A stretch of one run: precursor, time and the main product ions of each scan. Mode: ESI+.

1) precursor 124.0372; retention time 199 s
124.037/100
111.003/11
99.947/11
113.965/8
83.059/7
96.042/6
107.058/5
112.951/5

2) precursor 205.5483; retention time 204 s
194.039/100
203.044/94
185.036/57
189.046/31
195.045/16
176.029/12
179.832/10
86.096/9
147.893/9
120.030/8
181.996/8
180.041/8
152.021/8
151.042/7

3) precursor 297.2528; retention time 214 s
270.235/100
270.738/77
233.197/22
279.245/13
156.074/13
288.228/13
271.236/11
231.158/10
130.063/10
253.054/10
107.047/10
146.094/10
216.195/10
227.179/10

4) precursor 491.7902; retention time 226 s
483.279/100
480.802/58
491.790/57
489.473/54
133.084/50
89.059/50
489.675/49
490.075/30
483.788/30
177.110/28
481.303/25
489.878/24
472.291/22
489.315/20

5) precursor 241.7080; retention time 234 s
233.191/100
147.116/45
178.139/41
105.067/25
227.148/24
135.081/23
192.153/22
84.079/20
199.146/20
240.121/19
166.058/17
171.149/17
157.136/17
161.130/17

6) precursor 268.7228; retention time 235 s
242.208/100
233.196/33
239.116/15
165.197/15
81.069/14
191.075/13
159.081/12
108.089/12
208.210/12
171.139/11
159.131/11
225.218/11
95.090/10
244.037/10

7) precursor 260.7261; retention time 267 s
243.218/100
234.201/51
81.069/25
107.087/19
188.157/19
202.185/19
259.075/19
161.131/17
187.147/16
243.176/16
239.069/15
133.095/15
232.171/15
251.165/15

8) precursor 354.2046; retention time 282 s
354.204/100
352.329/21
282.111/8
270.107/3
282.150/3
283.116/2
335.303/2
336.309/2
278.246/2
112.113/1
239.088/1
310.179/1
339.181/1
352.274/1

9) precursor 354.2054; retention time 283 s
354.204/100
352.330/43
278.243/6
282.110/5
226.086/4
335.303/4
270.108/3
112.114/2
311.182/2
184.073/2
269.093/2
322.171/2
198.059/2
352.234/2

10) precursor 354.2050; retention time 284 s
354.204/100
352.330/70
335.305/13
278.248/10
282.117/6
112.109/6
352.227/5
336.303/4
269.102/4
279.255/3
268.095/3
348.231/3
156.072/3
149.012/3

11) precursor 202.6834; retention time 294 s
161.136/100
166.140/49
171.148/47
93.069/38
154.125/31
145.113/29
152.127/29
171.054/29
79.051/28
81.068/27
130.118/27
162.142/27
189.209/26
187.094/25

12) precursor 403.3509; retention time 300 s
403.353/100
147.113/21
368.314/20
350.303/20
401.303/13
269.240/11
385.341/11
387.244/10
120.085/9
369.240/9
101.065/8
231.177/8
271.176/8
367.326/8

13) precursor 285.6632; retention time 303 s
224.124/100
251.141/50
233.130/44
206.111/37
242.133/37
260.143/37
272.151/35
274.157/27
263.148/19
225.126/18
145.099/13
197.107/12
254.143/12
159.118/11

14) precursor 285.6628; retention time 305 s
224.125/100
215.119/69
251.139/55
274.153/55
233.130/45
262.144/41
242.131/39
227.112/35
191.098/31
200.110/28
260.147/28
137.053/20
244.139/18
156.076/18

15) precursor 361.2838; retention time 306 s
361.285/100
344.254/17
341.244/10
147.079/10
273.187/9
178.080/7
359.263/7
151.075/7
163.071/6
117.070/6
175.110/6
231.139/6
245.185/5
189.127/5

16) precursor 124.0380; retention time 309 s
124.037/100
78.034/7

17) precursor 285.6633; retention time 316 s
224.122/100
215.117/69
233.127/57
272.152/57
263.148/52
206.112/34
254.142/25
274.154/20
242.134/19
260.142/18
251.137/12
196.097/11
187.085/9
197.108/9

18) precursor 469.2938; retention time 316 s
446.277/100
447.241/59
437.273/54
446.781/43
429.229/37
437.773/23
448.243/19
447.283/16
465.250/15
355.264/14
430.232/13
448.780/13
411.213/12
457.787/12

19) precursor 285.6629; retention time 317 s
224.124/100
263.150/85
272.155/57
233.127/53
215.119/48
254.144/42
242.136/28
206.112/20
274.152/20
196.091/11
260.147/9
81.069/7
197.105/7
219.042/7

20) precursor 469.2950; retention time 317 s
446.280/100
437.273/68
447.243/57
446.778/56
437.773/37
355.260/23
448.244/21
448.784/20
447.287/18
429.232/17
438.276/17
467.309/13
449.283/13
458.287/12

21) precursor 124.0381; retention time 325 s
124.036/100
113.960/6
99.945/2

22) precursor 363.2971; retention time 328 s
363.297/100
345.292/14
330.200/14
346.272/13
185.124/13
334.246/13
115.088/12
271.203/11
302.161/11
301.299/10
202.108/10
257.189/10
287.247/10
227.749/9

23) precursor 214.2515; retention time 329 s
214.252/100
192.118/11
113.061/8
117.066/5
209.989/5
171.078/4
191.967/4
153.099/4
173.068/4
81.071/4
202.118/4
173.023/3
159.108/3
133.095/2

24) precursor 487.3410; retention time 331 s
487.340/100
423.326/32
145.100/27
451.283/26
484.332/24
203.140/23
441.336/23
473.331/23
185.129/22
469.323/20
471.339/20
149.130/20
425.307/19
189.163/19

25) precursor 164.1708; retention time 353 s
164.172/100
98.018/13
126.041/9
84.080/6
120.081/6

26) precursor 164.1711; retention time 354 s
164.171/100
155.972/9
155.165/8
129.135/8
83.084/5
97.090/5

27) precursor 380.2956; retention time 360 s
361.284/100
255.173/30
362.286/22
378.309/15
343.275/13
227.175/7
119.084/7
245.185/6
363.295/6
256.177/6
203.177/6
185.093/5
326.244/5
344.258/5

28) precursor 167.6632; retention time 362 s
84.957/100
149.107/77
109.074/63
112.026/56
121.072/53
136.098/53
166.136/49
135.092/47
81.046/44
94.064/40
107.059/38
95.063/37
138.101/36
151.081/32

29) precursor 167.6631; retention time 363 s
125.986/100
84.960/99
121.073/78
135.086/66
138.102/53
131.005/41
153.028/41
152.116/34
133.070/29
143.993/28
125.086/27
120.080/24
126.986/22
106.053/20

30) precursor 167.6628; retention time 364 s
84.959/100
121.076/97
151.097/90
95.061/81
143.995/80
81.052/56
149.106/53
137.052/49
152.115/47
162.004/47
121.056/46
138.102/44
85.105/41
136.932/41

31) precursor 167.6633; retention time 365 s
152.115/100
107.062/81
109.073/68
138.101/64
121.074/62
163.051/52
125.983/47
137.103/40
96.056/31
149.018/31
84.960/30
118.914/27
143.995/27
166.131/22

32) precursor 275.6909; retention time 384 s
81.071/100
121.097/84
273.251/81
161.129/69
175.120/67
218.148/61
109.101/53
213.136/47
256.262/44
228.977/42
107.093/39
240.093/39
242.116/39
119.081/35

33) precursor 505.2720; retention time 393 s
505.273/100
179.047/47
457.330/29
203.177/29
162.020/24
439.320/23
411.326/15
503.339/11
187.146/11
131.085/10
191.138/9
117.069/9
159.113/9
147.119/9

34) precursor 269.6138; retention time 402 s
154.937/100
240.266/87
172.952/80
229.044/75
136.928/63
248.124/57
210.970/51
190.956/48
86.099/35
216.047/31
135.036/30
153.068/30
224.995/30
252.271/30

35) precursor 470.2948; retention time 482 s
155.009/100
229.045/48
173.019/23
98.983/19
470.295/14
395.254/12
297.277/6
97.100/4
230.048/4

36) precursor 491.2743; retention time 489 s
491.274/100
353.303/22
251.027/10
195.002/10
184.071/10
176.991/6
313.272/5
248.019/5
399.223/5
124.999/4
488.265/4
368.145/3
322.306/3
476.313/3

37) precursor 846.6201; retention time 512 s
546.354/100
547.354/46
487.279/26
341.301/11
488.279/10
526.317/9
104.107/7
184.070/5
146.983/5
387.203/4
843.533/4
405.213/4
613.931/4
524.363/4

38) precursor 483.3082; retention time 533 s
155.008/100
483.307/68
229.045/55
341.303/26
173.018/19
439.357/18
481.348/18
98.983/17
409.270/10
440.356/9
464.310/7
342.304/6
480.325/5
156.013/5

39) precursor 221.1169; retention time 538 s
221.116/100
149.011/23
117.068/21
175.095/19
176.973/18
131.083/17
171.108/16
210.114/13
214.030/12
93.066/11
80.057/11
131.000/11
167.018/10
81.066/10

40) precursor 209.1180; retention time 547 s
209.117/100
131.001/28
149.010/17
167.020/13
181.105/12
150.061/11
112.990/9
119.088/8
98.975/6
74.976/6
81.065/5
150.011/5
119.009/5
137.131/5

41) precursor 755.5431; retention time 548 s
401.264/100
377.263/33
402.267/29
386.257/19
398.255/16
378.268/10
575.396/9
575.896/8
386.757/7
398.757/7
563.398/5
209.118/5
374.256/4
563.901/4

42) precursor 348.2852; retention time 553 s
348.285/100
346.345/2
303.229/2
137.058/1
337.204/1
76.024/1
346.273/1
123.078/1
332.270/1
346.254/1
294.218/1
100.009/1
206.117/1
211.060/1

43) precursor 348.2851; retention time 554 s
348.286/100
346.332/8
179.140/3
123.079/2
332.276/2
172.128/2
139.113/2
346.273/2
81.068/2
135.079/2
307.231/2
189.161/2
240.135/2
164.079/1

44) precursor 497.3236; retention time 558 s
155.009/100
497.326/55
184.071/48
229.044/34
98.983/27
173.018/23
104.106/9
423.285/8
325.307/6
111.115/5
185.077/5
123.114/5
494.388/4
140.066/3

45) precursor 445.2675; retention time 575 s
445.267/100
443.311/24
205.022/4
337.273/3
298.253/3
358.310/2
81.069/1
148.994/1
151.074/1
240.272/1
338.254/1
338.288/1
184.070/1
443.236/1

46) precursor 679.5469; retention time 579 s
353.264/100
349.269/87
350.297/21
350.277/20
354.268/9
677.496/8
351.278/5
184.072/4
351.305/4
677.422/3

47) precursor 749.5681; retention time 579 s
423.285/100
183.040/81
155.009/29
424.286/22
425.297/8
394.328/7
391.281/5
221.225/4
184.042/4
747.488/4
127.013/3
97.099/3

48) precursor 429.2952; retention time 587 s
429.296/100
427.296/16
324.274/4
166.086/3
264.265/3
120.079/2
414.332/2
165.089/2
354.301/2
427.368/2
307.154/1
162.074/1
175.145/1
191.100/1

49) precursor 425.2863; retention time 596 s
425.286/100
183.040/12
409.346/6
155.008/6
423.286/4
189.162/2
201.162/2
98.983/2
163.145/2
175.147/2
177.160/1
203.178/1
215.177/1
193.156/1

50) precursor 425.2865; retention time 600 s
425.286/100
183.040/26
155.009/13
409.342/7
423.283/5
98.984/4
162.074/3
410.349/3
215.178/2
127.014/2
201.164/2
177.162/2
189.164/2
161.132/2

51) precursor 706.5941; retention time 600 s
350.301/100
379.281/39
351.304/20
380.284/8
377.263/3
381.289/3

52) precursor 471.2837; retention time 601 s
471.282/100
469.321/12
468.337/7
137.060/4
469.434/3
468.422/3
431.384/3
183.036/3
363.291/2
299.280/2
197.081/2
197.987/2
283.279/2
336.305/2

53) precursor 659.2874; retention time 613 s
659.287/100
348.285/22
347.254/15
339.286/8
343.247/6
639.313/6
340.290/4
344.248/4
349.288/3
638.309/3
343.750/3
637.301/2
657.460/2
583.243/2

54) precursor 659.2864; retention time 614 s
659.286/100
347.252/13
639.313/5
348.282/3
348.258/3
582.246/2
638.303/2
657.449/2
583.244/2
637.304/2
217.118/2
344.246/2
500.769/2
337.265/1

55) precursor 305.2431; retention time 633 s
305.240/100
285.290/6
150.133/4
93.071/4
135.108/4
167.104/3
201.109/3
123.088/3
290.280/3
259.204/3
287.267/3
91.052/2
147.113/2
209.147/2

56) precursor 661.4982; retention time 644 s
661.502/100
337.232/32
659.479/9
347.253/6
338.235/4
658.471/3
521.476/3
355.253/3
520.472/2
365.267/2
363.250/2
624.527/2
339.243/2
184.074/1

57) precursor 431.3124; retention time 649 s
431.311/100
216.136/16
429.371/15
375.199/12
231.149/10
123.044/7
377.226/6
173.083/6
429.308/6
203.117/4
411.342/4
417.247/4
202.118/4
151.071/4

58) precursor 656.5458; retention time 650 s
337.234/100
315.251/45
297.241/36
279.230/35
325.272/25
347.255/20
95.085/8
316.253/8
261.220/8
123.115/7
173.115/7
184.069/7
243.207/6
307.262/6

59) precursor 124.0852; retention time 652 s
124.085/100
115.962/5

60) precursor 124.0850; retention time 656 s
124.084/100
116.972/5
84.053/4
107.061/4

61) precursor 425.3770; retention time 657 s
425.380/100
407.367/28
149.132/19
81.069/14
423.293/14
408.364/14
123.116/12
109.099/12
95.082/11
137.134/11
159.115/10
161.131/9
175.150/9
135.115/9

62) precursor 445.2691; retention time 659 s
445.271/100
443.330/15
226.056/9
165.089/5
443.382/4
240.065/4
95.083/3
326.289/3
241.081/3
415.244/3
425.373/3
443.433/3
135.115/3
217.190/3

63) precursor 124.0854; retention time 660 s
124.084/100
115.968/2

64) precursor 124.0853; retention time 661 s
124.085/100
97.076/4

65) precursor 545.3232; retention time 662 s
545.323/100
165.089/29
116.069/11
417.370/6
137.058/3
543.388/3
429.366/3
166.092/3
184.071/3
230.149/2
430.372/2
542.408/2
255.155/2
528.357/2

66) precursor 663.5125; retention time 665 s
663.514/100
524.505/60
522.487/54
661.500/38
525.505/19
523.491/17
660.480/8
337.231/8
294.282/6
312.288/6
184.069/6
506.493/4
252.269/4
526.507/3

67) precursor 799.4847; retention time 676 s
527.320/100
167.105/72
149.095/38
528.324/30
273.168/29
421.257/23
107.085/18
439.268/16
184.072/13
513.305/13
125.094/12
121.100/12
255.157/11
185.115/10

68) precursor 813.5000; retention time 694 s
167.105/100
541.335/95
527.321/73
149.095/52
184.071/47
273.167/30
421.256/28
542.340/27
107.085/22
121.100/22
125.095/20
528.326/19
287.183/17
439.265/16

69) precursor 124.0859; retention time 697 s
124.084/100
92.949/2

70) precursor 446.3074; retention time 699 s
446.307/100
106.064/97
412.318/44
413.320/14
107.068/12
130.066/5
132.080/5
155.008/5
427.359/4
366.276/4
443.393/4
444.400/4
118.064/3
444.377/3

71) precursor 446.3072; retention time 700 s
106.064/100
446.307/94
412.320/43
444.382/15
413.321/12
155.008/10
107.065/9
427.379/9
130.066/9
384.299/8
366.277/8
426.372/7
131.070/5
132.079/5

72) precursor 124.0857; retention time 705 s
124.085/100
74.949/6

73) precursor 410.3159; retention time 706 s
410.316/100
151.073/41
191.105/18
150.065/10
189.090/9
152.078/6
109.100/5
203.176/5
206.131/5
81.069/5
135.114/4
163.072/3
218.126/3
95.086/3

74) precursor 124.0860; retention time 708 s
124.086/100
124.037/13
123.091/11
123.056/3

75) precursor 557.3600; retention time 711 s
557.359/100
419.219/18
420.225/11
351.155/8
489.299/8
297.104/7
554.517/7
377.170/6
365.168/5
433.231/4
421.230/4
554.451/3
352.155/3
337.143/3

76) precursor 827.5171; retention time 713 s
541.336/100
167.105/80
149.095/44
555.352/44
184.072/44
287.183/29
435.273/22
542.341/20
273.169/20
121.100/19
107.085/16
556.352/15
185.117/15
125.096/11

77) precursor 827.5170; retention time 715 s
184.071/100
167.104/66
541.335/59
149.094/33
555.350/31
121.100/20
107.085/18
287.185/16
435.273/14
125.095/13
421.263/13
556.357/12
273.168/12
185.117/10

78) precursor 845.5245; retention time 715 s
287.183/100
273.168/54
167.105/47
149.094/24
541.335/19
288.186/18
185.116/17
827.518/14
125.095/14
107.085/12
274.172/11
555.348/11
559.351/11
121.100/9

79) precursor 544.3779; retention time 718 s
216.136/100
201.113/29
544.377/13
217.139/12
202.116/6
188.104/4
173.082/4

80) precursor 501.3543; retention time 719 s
501.354/100
375.286/11
498.485/4
498.387/4
376.289/3
499.323/3
300.289/3
499.400/3
499.493/2
403.315/2
218.151/2
499.451/1
485.385/1
361.276/1

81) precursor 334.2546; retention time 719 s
106.064/100
332.330/56
119.084/20
91.054/14
240.267/9
107.065/6
334.250/6

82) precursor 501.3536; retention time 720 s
501.354/100
375.287/17
376.286/4
498.489/4
499.486/3
499.318/2
441.332/2
499.405/2
300.287/2
283.283/1
499.355/1
242.153/1
498.391/1
498.343/1

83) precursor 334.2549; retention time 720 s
106.064/100
332.330/63
119.084/33
107.067/8
240.264/7
91.053/6
117.069/4
334.252/4

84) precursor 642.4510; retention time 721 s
347.254/100
321.238/44
348.257/16
325.272/15
642.448/7
279.231/6
624.443/5
322.240/4
307.264/4

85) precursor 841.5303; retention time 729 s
555.354/100
167.105/87
149.095/28
556.357/28
287.185/20
107.084/18
435.273/17
453.285/12
125.094/12
269.172/11
185.118/11
121.100/11
841.524/10
168.107/9

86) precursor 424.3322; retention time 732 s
165.089/100
424.333/99
164.082/24
422.371/23
203.104/14
81.069/11
205.119/8
137.133/8
149.131/8
121.064/7
220.142/6
119.084/5
136.085/5
166.096/4

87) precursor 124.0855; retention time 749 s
124.086/100
115.961/3

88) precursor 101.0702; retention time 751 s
101.070/100
100.113/13
100.077/11

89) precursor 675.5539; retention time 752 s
357.278/100
184.071/35
358.284/33
673.510/27
672.517/22
283.260/20
534.523/16
375.281/14
672.484/14
673.448/14
189.162/11
137.057/10
376.293/10
191.109/10

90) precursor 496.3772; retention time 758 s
496.377/100
216.136/90
234.147/80
188.105/46
217.139/15
235.150/12
189.123/8
218.115/8
161.093/6
187.097/5
453.332/4
494.359/4
159.105/3
236.159/3

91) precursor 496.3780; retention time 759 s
496.379/100
216.136/70
234.148/69
188.106/33
478.460/16
494.362/16
235.150/15
217.122/10
218.119/10
217.136/9
453.333/9
250.252/8
189.126/7
268.165/6

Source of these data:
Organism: Mus musculus
Instrument: maXis
Preparation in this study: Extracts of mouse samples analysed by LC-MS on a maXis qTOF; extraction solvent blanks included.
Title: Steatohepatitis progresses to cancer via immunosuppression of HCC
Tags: HCC, NAFLD, NASH
MassIVE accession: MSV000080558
